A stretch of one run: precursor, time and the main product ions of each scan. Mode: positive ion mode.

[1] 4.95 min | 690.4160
690.4128:100 675.3904:1 674.3823:1 673.2835:1 660.3949:6 659.3953:11 658.3860:2 657.3695:1 602.3660:1 525.1880:1 469.2515:1 468.2474:3 440.2586:1 394.2496:1 394.2257:1 279.1909:1 183.1136:1 72.0790:1

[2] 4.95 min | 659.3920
659.3937:100 643.4218:1 643.3840:1 642.4024:1 642.3274:1 641.3837:1 629.3740:1 627.3692:2 609.3560:1 560.2733:1 486.2396:1 472.7092:1 460.2561:3 459.2534:7 440.1417:1 433.2456:1 321.1632:1 320.1623:2

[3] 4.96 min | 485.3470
468.2327:17 467.2128:12 457.1704:12 447.2427:12 447.2130:12 446.1593:13 443.1931:15 443.1288:20 442.1372:13 406.0455:20 403.1483:13 391.1536:15 327.2905:23 326.2848:100 190.0863:21 160.0717:17

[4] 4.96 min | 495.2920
480.3607:35 480.1927:12 479.4944:14 479.3215:45 479.2006:12 478.1974:17 477.2411:13 467.2567:12 414.1706:14 365.2287:16 364.2213:100 337.2286:16 336.2292:83 160.0750:17

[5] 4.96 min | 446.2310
446.2341:59 430.1917:25 430.1578:23 429.1731:18 427.1620:13 406.1845:24 404.2235:13 404.1087:13 349.2281:14 348.2274:68 320.1617:19 236.1453:15 235.1438:100 219.1146:15 207.1515:24 120.0829:25

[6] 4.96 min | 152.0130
140.9762:45 138.9822:29 137.0722:79 129.0696:29 128.0617:58 127.0560:34 115.9665:33 115.0538:37 113.9622:100 91.0604:70

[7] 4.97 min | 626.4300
626.4284:100 611.3783:17 610.3669:38 610.1888:13 609.3550:35 593.3359:12 584.0565:12 461.2656:15 458.2441:25 349.0338:17 297.1819:19 296.1802:29 295.1645:26 278.1615:12 269.1874:14 263.1390:13 146.0729:17 145.0643:17

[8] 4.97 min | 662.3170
647.3396:83 647.2880:95 647.2375:55 646.2897:84 645.2828:100 632.2608:62 629.3223:59 620.1834:61 565.2493:56 561.7517:63 560.2758:77 531.2123:98 471.1524:58 458.2437:60 415.0187:55 400.1582:59 382.1887:90 338.0806:67

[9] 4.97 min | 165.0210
154.0767:23 153.0740:26 153.0643:28 152.0610:41 140.0604:28 127.0544:100 124.9572:28 94.9462:14 85.9457:24 83.9293:27

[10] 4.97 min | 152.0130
138.9798:38 137.0728:77 127.0566:73 125.9387:27 117.9569:38 115.9660:61 115.0530:54 114.0437:100 113.9648:66 106.0650:25 72.9366:30

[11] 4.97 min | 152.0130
137.0685:16 136.0493:18 128.0617:16 115.9664:42 115.0528:31 114.0464:22 113.9636:100 72.9391:30

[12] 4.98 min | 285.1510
285.1541:71 270.1521:5 270.1295:7 269.1252:7 259.1282:4 259.0993:5 257.1055:15 256.1606:7 255.1295:6 242.1168:5 241.2003:7 238.1151:7 219.1167:29 193.0972:5 182.1366:18 181.1334:100 152.0944:13 105.0688:5

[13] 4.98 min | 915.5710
913.6346:23 855.3448:20 853.3788:22 769.4521:100 768.4634:86 708.1938:25 704.8599:22 628.2164:23 617.2823:22 590.8181:21 519.1034:33 461.3134:21 438.2903:25 423.2226:27 416.2093:20 281.0290:21 255.0989:25 120.0799:21

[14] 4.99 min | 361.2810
347.1427:8 347.1178:9 346.1427:11 343.1619:12 341.3271:11 340.3205:32 332.1247:8 322.2069:38 322.1026:12 321.2038:100 319.1351:11 312.7582:17 312.2545:27 292.2424:9 283.2612:30 202.1090:15 123.1152:9

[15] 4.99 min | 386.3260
386.3231:54 370.1472:56 368.3486:47 368.1732:48 362.1292:42 360.1683:57 359.2349:52 349.1364:66 347.1485:100 346.1632:47 345.1554:42 345.0999:50 343.1331:64

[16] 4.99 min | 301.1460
301.1439:100 286.1240:11 282.0766:11 277.1107:13 276.0623:11 275.1057:18 258.0897:13 245.1312:12 242.1146:11 227.1127:11 218.8658:16 218.0742:12 172.8579:31

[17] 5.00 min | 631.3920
616.3784:59 616.2008:78 615.4154:73 615.2249:75 613.3618:98 613.3198:61 613.1757:60 612.2971:60 589.2093:83 588.2428:63 585.2599:67 577.2318:66 553.2256:68 540.7773:72 540.2490:65 443.2187:66 291.1730:100 178.0870:66

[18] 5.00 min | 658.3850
642.4709:17 642.2626:19 641.3190:15 641.2154:25 640.3627:20 640.2531:17 633.2803:15 627.3727:25 626.3619:16 618.1824:16 377.6747:16 369.2363:16 343.1937:21 320.1622:25 304.1989:17 303.1679:45 275.1753:100 86.0983:16

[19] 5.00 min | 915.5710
915.5611:100 913.3185:20 898.4477:23 883.3145:19 841.2779:23 774.3708:19 725.2710:19 664.2449:21 653.2475:21 640.4335:21 575.2686:25 566.2000:19 549.9941:22 528.1977:25 508.3086:19 496.3158:56 471.2740:29 305.1514:25

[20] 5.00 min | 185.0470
183.0915:6 170.0812:4 161.1005:5 160.1136:5 158.0999:8 158.0606:6 145.0761:4 143.9867:27 143.9786:21 143.0848:7 142.9853:21 142.0745:4 131.0855:5 104.9554:41 104.0547:5 102.9557:100 101.9586:41 100.9572:12

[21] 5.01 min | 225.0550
210.0760:57 200.0854:17 199.1079:20 197.1087:45 197.0889:15 186.0907:17 183.0785:15 183.0659:14 183.0365:28 182.0974:34 182.0805:42 181.0695:19 169.0876:36 150.0560:42 141.9576:47 113.9653:14 101.9665:19 97.9691:100

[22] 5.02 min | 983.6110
902.1630:52 837.4892:94 836.5068:100 836.4648:72 793.1826:39 790.7021:37 767.6777:45 738.5970:38 689.3800:39 664.3849:39 570.3288:66 556.3420:41 487.2991:84 455.2148:39 401.1591:45 388.2281:39 234.0952:38 74.9335:45

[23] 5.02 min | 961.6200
666.1939:4 642.4284:7 542.0762:4 530.3569:7 530.3385:15 529.3362:36 501.3478:6 433.2400:8 417.2509:19 416.2528:60 321.1672:10 320.1596:49 305.1784:5 304.1721:17 303.1699:100 275.1745:25 268.1632:6 155.0829:15

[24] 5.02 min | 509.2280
494.2284:27 494.1990:32 492.1723:28 491.2924:27 490.2043:36 482.2810:27 481.2697:68 471.1476:27 470.1596:54 470.1306:27 468.1814:31 467.2198:34 467.1830:41 414.2237:36 413.7042:59 412.7205:100 412.7043:47 412.1171:28

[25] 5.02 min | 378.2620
360.2003:61 360.1286:55 359.6700:52 359.1740:94 340.1682:57 338.1799:74 338.0668:62 337.1846:69 337.1635:100 334.1349:57 321.1599:52 318.1101:54 293.2278:56 278.1436:66 128.1067:84

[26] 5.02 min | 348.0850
332.2564:55 332.1603:78 332.1026:70 331.1425:61 330.1138:52 323.2358:62 310.1334:54 310.0938:59 309.1561:75 308.1293:86 306.0948:100 291.1071:80 237.8669:74

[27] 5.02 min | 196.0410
139.0707:12 138.0663:100 113.9636:13 110.0702:8 83.0606:3

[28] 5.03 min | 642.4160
628.3068:60 627.3433:74 627.3161:98 627.2053:91 626.3369:76 626.2479:66 625.3538:100 624.3912:78 624.3613:53 610.2798:56 600.2070:56 567.2481:56 419.1842:49 416.2618:49 303.1793:87 303.1624:93 163.0417:68 160.0776:59

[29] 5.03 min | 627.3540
612.3757:23 612.2859:16 611.3748:51 611.3287:28 610.3561:31 609.3547:65 609.3199:16 608.3432:100 608.2567:16 598.3317:23 597.3472:18 594.3572:20 591.3538:23 585.2136:21 580.3395:16 444.3515:16 320.1821:26 295.1661:20

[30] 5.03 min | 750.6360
735.3944:16 733.3452:16 732.3203:14 720.3459:14 712.3524:15 709.2679:19 642.2672:15 575.3556:15 499.3805:17 498.3787:34 489.3856:27 488.3985:100 481.7299:18 480.3713:16 446.9869:16 392.1223:26 275.1417:16 236.1460:20

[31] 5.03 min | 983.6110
967.5955:35 967.4518:29 953.4280:38 872.5167:29 855.9090:34 780.9338:31 663.2596:35 645.3436:31 638.2665:66 583.3330:37 570.3262:100 568.6060:33 566.5760:29 526.2917:30 436.2781:29 355.0830:56 191.0587:45 155.0805:42

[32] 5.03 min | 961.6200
959.5862:40 930.5208:42 877.7786:60 804.0727:41 681.2132:46 659.2906:41 639.1496:42 531.7264:45 530.3626:70 529.3293:59 434.1728:44 417.2906:81 416.2518:56 416.1177:48 399.1530:43 320.1607:89 303.1755:100 136.1185:39

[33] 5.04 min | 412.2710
385.2583:11 374.1707:10 370.2581:16 341.3224:11 341.2421:15 340.3207:72 324.2123:17 313.2568:13 312.7550:51 312.2521:100 284.2682:18 283.2626:66 203.1072:12 202.1065:66 184.1305:18 123.1177:21

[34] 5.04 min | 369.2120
352.1920:44 329.1314:36 323.2483:100 310.1522:86 245.1831:36 242.0900:79

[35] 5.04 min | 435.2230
420.2148:40 419.2448:26 419.2143:37 418.2408:38 417.2394:80 417.1911:18 407.3229:45 404.2201:22 394.2252:20 394.1589:18 376.2285:23 376.1666:18 362.3026:18 355.1034:16 353.0813:21 137.0602:100

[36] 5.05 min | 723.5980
708.3802:7 707.2946:9 705.3290:8 705.2982:8 666.2275:7 644.2527:14 541.4195:8 540.4294:14 451.2537:7 394.2353:8 370.6685:8 366.3316:9 341.3255:26 340.3204:100 302.1950:29 102.0913:22

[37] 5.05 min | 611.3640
611.3721:100 594.3751:3 594.3551:1 594.2265:1 593.3598:5 593.2768:1 592.3606:1 592.3408:1 583.3629:1 583.2706:1 575.3573:1 572.1737:1 557.2104:1 333.1682:1 296.1715:2 295.1687:5 223.1103:1 197.0950:1

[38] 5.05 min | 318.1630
303.1361:9 300.1098:9 292.1091:10 290.1220:8 279.0969:34 279.0760:11 278.1125:10 277.1363:10 277.1013:8 276.1696:7 276.1052:8 274.1233:9 239.0723:7 221.1328:8 208.1710:100

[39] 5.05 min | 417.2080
402.1284:45 400.3481:81 400.1501:47 377.3214:46 377.1758:93 374.1419:40 335.0341:42 309.1440:51 281.1928:45 261.1990:38 251.1807:41 193.1328:42 137.0606:100 100.0759:44

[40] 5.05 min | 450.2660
434.2078:44 433.2090:43 422.3026:100 422.2807:56 412.1580:49 410.1721:54 409.1508:50 408.2478:53 370.1205:43

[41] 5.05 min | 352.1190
337.1332:37 335.1533:50 334.1409:52 313.1825:60 312.1785:43 312.1220:43 311.1437:37 310.1011:46 296.1737:36 295.1711:100 293.1404:34 287.1431:40 284.1227:36 267.1742:50 254.8696:39 238.0993:45

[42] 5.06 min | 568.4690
553.2507:8 553.2054:8 552.3262:11 550.3094:8 529.1951:11 529.1657:10 490.1664:14 489.1700:17 488.1630:35 472.1602:19 471.1616:41 470.1694:39 470.1493:100 468.1351:8 457.2078:9

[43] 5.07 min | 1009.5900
1007.5325:100

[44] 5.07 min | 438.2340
423.2576:53 422.3264:44 422.2486:69 421.2667:48 410.2639:58 405.2052:48 400.1383:45 400.1149:50 398.1734:71 398.1423:53 397.1694:100 355.1170:47 341.2065:55 160.0749:56

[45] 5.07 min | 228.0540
228.0574:29 213.1085:12 211.0937:18 210.0904:100 201.0694:12 200.0794:11 198.0855:14 190.0067:20 189.0580:20 188.1052:15 188.0670:12 187.1145:23 187.0989:19 186.0911:52 148.9908:11 103.9620:11 101.9637:11

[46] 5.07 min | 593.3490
593.3508:100 578.3508:7 578.3055:7 578.2213:9 576.3063:7 574.4300:12 562.3727:8 562.3068:9 551.3943:11 551.3063:7 551.2154:12 549.2343:7 529.2078:10 417.3519:9 416.3546:92 415.3661:17 297.1846:8 160.0768:41

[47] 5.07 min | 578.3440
578.3516:31 561.2532:4 549.3578:4 549.2126:4 539.2903:4 537.1730:5 532.2772:4 496.1777:5 448.2646:4 447.2688:10 447.2439:5 435.3284:5 377.2222:7 376.2239:44 349.2278:21 348.2288:100 277.1517:9 221.1652:6

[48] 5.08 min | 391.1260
391.1233:100 375.1727:39 375.1160:25 374.1403:24 373.1685:35 353.1066:28 351.1610:37 349.1544:29 349.1372:75 348.1979:25 348.1433:29 347.1353:28 310.1053:31 309.1523:37 308.1512:28

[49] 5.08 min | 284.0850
269.1579:24 269.0879:24 267.1749:65 267.0942:22 255.1188:20 244.1143:24 244.0957:23 243.1413:21 243.1151:100 242.1139:22 227.1134:26 226.0855:27 224.1062:27 213.8896:70 191.1194:21 172.8627:25 172.0724:21 130.0645:22

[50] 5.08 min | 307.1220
307.1264:100 291.0999:30 280.1306:19 280.0896:22 279.1035:38 278.1332:17 277.1235:16 267.0763:16 266.1280:20 265.1354:28 265.1154:17 265.0844:26 263.2064:18 263.1085:27 254.1171:17 240.1138:17 240.0974:23 235.1066:17

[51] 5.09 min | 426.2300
408.3537:36 387.1225:26 386.1735:27 243.2129:100 138.0536:71

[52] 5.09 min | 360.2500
345.1234:84 344.1334:64 342.1583:82 340.3221:91 333.1767:54 321.1481:75 320.1385:75 318.1089:72 302.1979:100 292.1008:57 290.1095:75 283.2658:99 281.1187:98 281.0976:53

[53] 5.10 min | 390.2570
373.1436:54 352.1593:39 351.1610:59 350.1473:43 349.1880:34 349.1495:100 349.1281:33 348.1553:57 348.1324:42 309.1368:66 308.1518:35 308.1215:35 298.3080:93

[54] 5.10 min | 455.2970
440.3152:4 439.3208:8 439.2950:5 439.2660:4 438.3164:11 438.2946:16 437.3172:33 437.1708:4 422.2289:7 417.1694:5 413.1589:4 410.3096:6 296.2598:10 278.2458:7 251.2392:4 175.0846:5 161.0771:11 160.0761:100

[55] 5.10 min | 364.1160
350.1104:56 348.1598:52 347.2208:53 347.1321:62 337.1492:61 335.1681:58 335.1339:77 327.0739:73 324.1647:50 324.1417:56 323.1636:100 322.1042:81 321.1309:77 306.1076:81 305.1258:51 297.1207:62

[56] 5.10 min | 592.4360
578.1859:40 576.2513:53 575.2427:100 575.1861:56 574.3173:57 574.2513:68 565.2492:43 563.3467:46 559.2258:43 551.2126:49 518.1760:48 514.2059:65 509.1151:41 457.1861:38 367.2534:66 297.1154:48 252.1416:40

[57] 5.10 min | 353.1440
353.1445:100 341.3239:15 340.3206:31 335.1630:7 334.1381:8 324.2030:7 323.1936:8 310.1440:8 286.2118:12 286.1959:17 284.2683:8 283.2627:29 254.8693:16

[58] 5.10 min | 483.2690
468.3046:19 467.3144:36 465.2023:28 445.2314:20 445.1640:23 444.1829:17 443.1796:36 442.1622:20 441.1473:24 426.1879:21 410.1703:19 401.1400:19 160.0757:100

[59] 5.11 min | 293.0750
279.0814:42 268.1259:46 267.2122:38 266.1202:38 266.0898:44 265.1535:50 265.1161:100 264.1019:44 254.1177:51 251.1255:57 250.0850:47 239.1078:45 236.1144:56 228.1111:39 213.0930:39 212.1526:47 202.1168:52 95.0523:39

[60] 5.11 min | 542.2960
542.2965:100 527.2545:19 526.2409:27 526.1937:16 515.2590:33 513.2895:19 501.1301:17 499.2260:20 499.1924:17 496.2012:19 459.2112:18 397.2171:17 382.2729:23 380.1826:18 264.1319:19 246.1186:22 160.0780:41

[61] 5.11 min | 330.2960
330.2952:64 315.2088:66 291.1168:100 289.0887:57 271.1483:71 256.1062:53 252.1004:53

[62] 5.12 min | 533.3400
533.3429:29 516.3353:6 497.3384:14 495.2072:5 479.3220:7 454.1257:6 418.2617:6 409.2747:5 360.2767:6 336.2911:5 325.2726:5 191.0775:6 175.0575:16 174.0551:100 162.0528:7 146.0600:18

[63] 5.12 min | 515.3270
500.2710:9 497.3382:10 497.1934:8 475.1501:8 474.1398:9 473.2323:9 455.2015:11 428.1699:11 175.0560:10 174.0548:100 146.0604:20

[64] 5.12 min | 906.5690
906.5306:100 906.4091:1 906.3567:1 905.5920:1 905.3781:1

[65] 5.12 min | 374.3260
360.1237:39 358.1440:45 345.2139:44 335.1656:100 334.1389:44 333.1495:55 333.1010:47 333.0809:54 332.1234:36 331.1365:42 313.3253:34 312.3227:89 293.2241:38 241.9072:41

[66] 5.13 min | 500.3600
484.3679:25 484.3189:19 484.2211:19 483.3601:60 482.3791:14 472.2139:26 461.2794:18 461.2340:34 459.2083:13 458.2318:17 457.2543:24 456.2504:100 418.1542:18 160.0770:60

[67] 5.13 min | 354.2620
341.3225:44 340.3221:82 338.1718:36 336.1615:44 335.1312:37 326.1451:43 315.0935:38 314.0993:40 286.2023:100 283.2663:45 275.1330:33 255.8705:55 254.8686:70

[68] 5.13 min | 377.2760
362.1396:59 361.1461:58 359.1400:56 339.1365:63 338.1310:70 336.1680:100 336.1356:62 335.1767:87 334.1433:55 296.1229:69 293.2235:73 251.1749:74 183.1174:69 145.1013:55

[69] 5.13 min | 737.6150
737.6048:100 721.3879:2 719.2867:1 708.3075:2 699.4818:2 696.2910:3 695.2402:1 611.2162:2 599.5042:3 598.2799:2 481.3707:2 480.3676:2 456.3738:2 341.3293:3 340.3195:12 116.1083:9 116.1000:2 84.0773:1

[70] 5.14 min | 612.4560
612.4617:100 595.4569:4 594.4511:8 594.3628:1 578.4512:1 577.4442:6 576.4391:12 558.4286:1 446.3568:1 445.3481:9 444.3461:26 427.3320:1 426.3387:4 408.3228:1 336.1941:2 297.1202:1 190.1210:2 188.1054:2

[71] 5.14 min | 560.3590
544.2739:5 543.3417:5 543.1876:3 542.3566:4 522.1902:6 521.1986:5 521.1551:4 520.1968:5 519.2306:4 518.1884:6 395.3259:4 285.1073:6 250.0752:5 167.0533:7 166.0496:100 148.0392:36 122.0601:13 120.0426:7

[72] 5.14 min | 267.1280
252.1486:21 251.1812:17 249.1587:20 241.1367:16 240.1485:28 240.0742:20 239.1456:100 238.1300:22 228.0955:24 226.1357:16 225.1226:18 223.1499:18 223.1104:19 211.1480:21 211.1095:24 198.0941:15 197.0956:22 187.1142:16

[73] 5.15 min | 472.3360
455.3556:33 454.3517:100 447.2797:80 433.2056:20 433.1558:34 432.1819:21 430.2077:18 430.1743:22 393.1350:29 391.1413:50 359.1957:34 325.2167:20 236.1479:97 193.0974:36

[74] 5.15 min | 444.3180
429.1887:37 427.2085:38 426.3358:100 408.3257:43 406.2499:47 406.1737:39 406.1394:40 406.0993:39 405.2245:86 405.1540:80 405.1123:37 403.1823:100 403.1300:48 402.1806:44 363.0681:61 288.2029:38 190.1222:53 160.1116:74

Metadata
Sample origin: Lecanicillium psalliotae
Mass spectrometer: Xevo TQ MS
Study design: Pure cultures of the hyperparasitic fungus Lecanicillium psalliotae were grown on different solid substrates (oats, brown rice, white rice, coffee) to compare their metabolite profiles. Runs include blanks and a pooled QC.
Sample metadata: medium: coffee; strain: H35
Dataset: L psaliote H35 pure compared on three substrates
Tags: Hyperparasite fungi
